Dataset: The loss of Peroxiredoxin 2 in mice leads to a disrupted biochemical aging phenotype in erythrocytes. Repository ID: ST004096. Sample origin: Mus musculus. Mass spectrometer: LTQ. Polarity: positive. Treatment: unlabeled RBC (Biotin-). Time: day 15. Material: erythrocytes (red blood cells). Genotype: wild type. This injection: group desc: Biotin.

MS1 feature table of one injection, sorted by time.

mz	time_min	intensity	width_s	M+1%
549.4	5.23	2.0e4	4	-
236.3	5.23	1.8e4	6	-
511.5	5.23	1.0e4	3	-
366.4	5.24	8.2e4	4	-
306.3	5.24	2.5e4	3	-
691.7	5.24	2.4e4	3	-
715.2	5.24	2.4e4	4	-
502.2	5.24	2.3e4	4	-
821.8	5.24	2.1e4	5	-
250.4	5.24	2.0e4	3	-
690.4	5.24	2.0e4	3	-
904.9	5.24	1.6e4	4	-
546.2	5.24	6.4e4	2	-
805.2	5.24	6.1e4	2	-
809.7	5.24	5.9e4	2	-
438.2	5.24	4.5e4	2	-
547.4	5.24	4.4e4	3	-
388.3	5.24	4.4e4	4	-
808.5	5.24	4.2e4	8	-
265.2	5.24	4.0e4	3	-
342.1	5.24	3.8e4	2	-
393.3	5.24	3.6e4	13	-
600.4	5.24	2.6e4	4	-
593.1	5.24	1.7e4	3	-
558.4	5.24	1.6e4	2	-
542.5	5.24	1.5e4	3	-
100.4	5.24	1.5e4	4	-
559.7	5.24	1.5e4	6	-
639.0	5.24	1.4e4	4	-
851.3	5.24	1.3e4	3	-
677.3	5.24	1.3e4	5	-
834.7	5.25	8.1e4	3	-
358.2	5.25	6.1e4	5	-
365.2	5.25	5.4e4	2	-
453.3	5.25	4.9e4	2	-
269.3	5.25	4.2e4	2	-
239.2	5.25	3.9e4	14	-
212.3	5.25	2.3e4	5	-
738.5	5.25	2.3e4	6	-
226.3	5.25	2.2e4	5	-
485.6	5.25	2.1e4	4	-
721.4	5.25	1.8e4	2	-
218.1	5.25	1.7e4	5	-
693.6	5.25	1.6e4	4	-
646.5	5.26	7.9e4	2	-
157.2	5.26	3.3e4	4	-
590.2	5.26	3.3e4	2	-
732.1	5.26	3.2e4	2	-
186.2	5.26	3.0e4	4	-
674.5	5.26	2.8e4	3	-
595.2	5.26	2.6e4	3	-
475.3	5.26	2.3e4	4	-
578.5	5.26	2.3e4	7	-
872.7	5.26	2.0e4	4	-
532.2	5.26	1.6e4	4	-
525.4	5.26	1.5e4	7	-
818.7	5.26	1.2e4	3	-
833.6	5.26	7.8e4	10	-
272.1	5.26	7.5e4	2	-
276.0	5.26	6.4e4	2	-
804.8	5.26	5.0e4	3	-
674.3	5.26	3.5e4	2	-
737.6	5.26	2.6e4	4	-
675.4	5.26	2.6e4	4	-
485.2	5.26	2.5e4	9	-
556.4	5.26	1.8e4	3	-
633.5	5.26	1.0e4	6	-
866.9	5.27	8.0e4	4	62
172.3	5.27	5.2e4	5	-
788.3	5.27	4.0e4	3	-
483.0	5.27	3.7e4	3	-
481.2	5.27	3.1e4	2	-
479.8	5.27	2.5e4	4	-
572.4	5.27	2.2e4	3	-
838.5	5.28	8.0e4	4	-
747.5	5.28	7.4e4	2	53
373.3	5.28	5.4e4	3	-
751.2	5.28	5.4e4	3	-
832.7	5.28	4.7e4	4	-
842.7	5.28	4.0e4	3	-
463.5	5.28	3.9e4	4	-
267.3	5.28	3.7e4	7	-
641.5	5.28	3.3e4	9	-
519.2	5.28	3.1e4	5	-
755.9	5.28	3.0e4	3	-
526.4	5.28	3.0e4	5	-
465.4	5.28	2.6e4	5	-
518.4	5.28	2.4e4	5	-
724.3	5.28	2.4e4	4	-
789.6	5.28	2.4e4	6	-
499.3	5.28	1.8e4	5	-
662.7	5.28	1.8e4	2	-
607.4	5.28	1.6e4	4	-
118.2	5.28	1.4e4	2	-
861.9	5.29	8.4e4	4	-
273.2	5.29	7.9e4	2	-
757.1	5.29	5.9e4	2	58
289.3	5.29	5.6e4	3	-
227.2	5.29	4.9e4	11	-
866.4	5.29	4.2e4	5	-
